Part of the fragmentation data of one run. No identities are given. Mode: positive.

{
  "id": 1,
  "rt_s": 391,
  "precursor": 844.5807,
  "mzs": [157.1199,175.1319,176.1339,186.1224,215.1389,233.1708,244.1646,273.1888,313.1961,367.3591,389.2562,389.7818,447.2917,505.3326,563.3777,564.3863,621.4176,679.4578,737.4948,738.5072,795.5457,834.0964,841.5386,841.5978,842.1003,842.4869,842.6055,844.5809],
  "intensities": [0.010,0.018,0.008,0.029,0.008,0.012,0.019,0.016,0.008,0.019,0.020,0.008,0.018,0.025,0.017,0.011,0.021,0.026,0.013,0.014,0.014,0.013,0.024,0.014,0.092,0.008,0.098,1.000]
}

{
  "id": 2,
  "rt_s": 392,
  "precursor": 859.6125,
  "mzs": [99.0752,101.0907,115.0707,117.0855,175.1303,186.1213,215.1438,227.1982,233.1743,244.1647,273.1843,291.2134,302.2056,331.2279,331.7301,360.2502,389.2577,447.3007,505.3401,563.3781,621.4202,679.4568,833.5920,834.0927,855.5493,855.6570,856.6558,859.6112],
  "intensities": [0.009,0.012,0.011,0.015,0.024,0.022,0.018,0.012,0.015,0.017,0.028,0.010,0.021,0.017,0.008,0.012,0.013,0.016,0.012,0.017,0.013,0.009,0.014,0.013,0.008,0.018,0.010,1.000]
}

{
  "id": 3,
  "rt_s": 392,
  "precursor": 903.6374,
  "mzs": [133.0807,199.1714,227.1975,228.2021,255.2321,256.2361,899.6918,900.6808,901.6158,901.6932,903.6377],
  "intensities": [0.005,0.005,0.014,0.012,0.019,0.007,0.014,0.017,0.009,0.008,1.000]
}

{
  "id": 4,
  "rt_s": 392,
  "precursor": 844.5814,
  "mzs": [99.0744,117.0850,157.1004,157.1171,175.1296,186.1245,215.1446,233.1758,244.1664,302.2039,389.2516,445.2760,447.2904,448.2953,505.3338,563.3771,621.4155,622.4250,679.4587,680.4689,737.5083,795.5403,841.0879,841.5405,841.5985,842.1029,842.6068,844.5803],
  "intensities": [0.011,0.015,0.017,0.009,0.011,0.009,0.012,0.010,0.008,0.014,0.010,0.009,0.021,0.012,0.025,0.016,0.019,0.009,0.024,0.013,0.009,0.015,0.013,0.014,0.018,0.067,0.080,1.000]
}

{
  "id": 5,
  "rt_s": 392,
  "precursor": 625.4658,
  "mzs": [331.9532,415.9726,475.9951,477.9925,540.0024,541.0027,558.0115,622.0285,623.0306,623.5167,625.4659],
  "intensities": [0.011,0.013,0.022,0.013,0.040,0.011,0.013,1.000,0.262,0.010,0.782]
}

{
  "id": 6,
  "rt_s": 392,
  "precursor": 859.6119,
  "mzs": [99.0748,117.0865,157.1186,175.1306,186.1219,215.1451,227.1990,233.1728,244.1671,255.2306,256.2355,273.1872,302.2081,331.2290,360.2480,389.2521,447.3050,505.3385,563.3774,679.4621,737.5125,833.5842,834.0904,855.5604,855.6522,856.6611,857.6699,859.6120],
  "intensities": [0.006,0.015,0.009,0.014,0.015,0.013,0.013,0.009,0.016,0.007,0.006,0.017,0.011,0.011,0.007,0.009,0.007,0.009,0.010,0.008,0.007,0.009,0.009,0.006,0.015,0.009,0.009,1.000]
}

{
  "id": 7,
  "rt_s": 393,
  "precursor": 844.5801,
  "mzs": [117.0867,157.1012,157.1214,175.1334,186.1218,215.1441,273.1850,302.2079,360.2514,389.2533,447.2920,505.3378,506.3354,563.3759,564.3798,621.4226,622.4122,679.4607,680.4552,737.5009,795.5557,833.5892,841.1009,841.5436,841.6020,842.1036,842.6055,844.5809],
  "intensities": [0.021,0.011,0.013,0.015,0.013,0.008,0.012,0.012,0.008,0.012,0.016,0.028,0.008,0.028,0.010,0.021,0.009,0.031,0.009,0.015,0.009,0.012,0.010,0.022,0.012,0.070,0.095,1.000]
}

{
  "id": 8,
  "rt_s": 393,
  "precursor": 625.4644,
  "mzs": [393.9717,477.9843,540.0062,558.0146,622.0291,623.0312,625.4655],
  "intensities": [0.014,0.018,0.049,0.013,1.000,0.253,0.470]
}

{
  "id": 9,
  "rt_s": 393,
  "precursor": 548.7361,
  "mzs": [87.0375,99.0723,101.0915,103.1025,108.0812,115.0718,117.0862,118.0908,137.1020,145.1017,157.1203,159.1300,166.1261,175.1313,195.1437,204.1503,233.1734,234.1772,262.1967,262.2563,291.2170,345.2950,349.2646,367.2689,425.3104,465.3471,483.3503,516.4683],
  "intensities": [0.168,0.166,0.051,0.047,0.896,0.140,1.000,0.055,0.586,0.065,0.102,0.060,0.181,0.623,0.053,0.055,0.307,0.067,0.051,0.123,0.111,0.045,0.058,0.060,0.132,0.070,0.082,0.064]
}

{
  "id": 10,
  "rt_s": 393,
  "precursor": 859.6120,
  "mzs": [101.0899,117.0871,175.1304,186.1214,215.1452,227.1967,233.1740,244.1654,255.2308,273.1856,291.2168,302.2077,331.2295,360.2501,389.2603,447.2866,505.3383,563.3835,679.4583,737.4998,795.5468,833.5836,834.1022,855.5678,855.6579,856.6650,857.6657,859.6112],
  "intensities": [0.009,0.018,0.020,0.019,0.009,0.008,0.015,0.016,0.009,0.016,0.007,0.017,0.010,0.011,0.008,0.007,0.009,0.008,0.008,0.007,0.007,0.010,0.009,0.008,0.020,0.015,0.008,1.000]
}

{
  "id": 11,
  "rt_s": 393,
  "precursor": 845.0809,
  "mzs": [99.0755,115.0699,117.0882,157.0996,175.1290,186.1226,215.1417,233.1730,273.1856,302.2088,389.2575,447.3008,505.3344,563.3768,621.4241,622.4180,679.4603,737.5018,795.5434,841.5350,841.5814,841.6383,842.1033,842.5408,842.6036,843.1060,843.5716,845.0820],
  "intensities": [0.011,0.018,0.018,0.009,0.013,0.019,0.014,0.014,0.019,0.011,0.010,0.015,0.017,0.033,0.022,0.012,0.015,0.017,0.015,0.017,0.017,0.014,0.104,0.010,0.088,0.046,0.069,1.000]
}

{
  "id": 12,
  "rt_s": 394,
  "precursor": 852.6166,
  "mzs": [99.0759,101.0925,108.0815,115.0705,117.0859,137.1041,157.1198,166.1220,173.1165,175.1303,195.1474,199.1652,204.1508,227.1990,233.1730,255.2310,256.2369,262.1942,283.2601,291.2159,291.7197,292.2236,320.2367,349.2608,367.2699,425.3170,483.3555,793.6041],
  "intensities": [0.103,0.108,0.257,0.199,0.300,0.139,0.131,0.123,0.094,0.554,0.129,0.107,0.215,0.618,0.622,1.000,0.183,0.198,0.114,0.261,0.089,0.099,0.179,0.165,0.085,0.112,0.116,0.250]
}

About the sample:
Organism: Homo sapiens
Instrument: maXis
Study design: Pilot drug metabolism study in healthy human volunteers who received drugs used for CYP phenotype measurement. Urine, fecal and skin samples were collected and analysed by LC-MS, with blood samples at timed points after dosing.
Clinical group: healthy
Material: skin
Dataset: DrugMetabolism
Keywords: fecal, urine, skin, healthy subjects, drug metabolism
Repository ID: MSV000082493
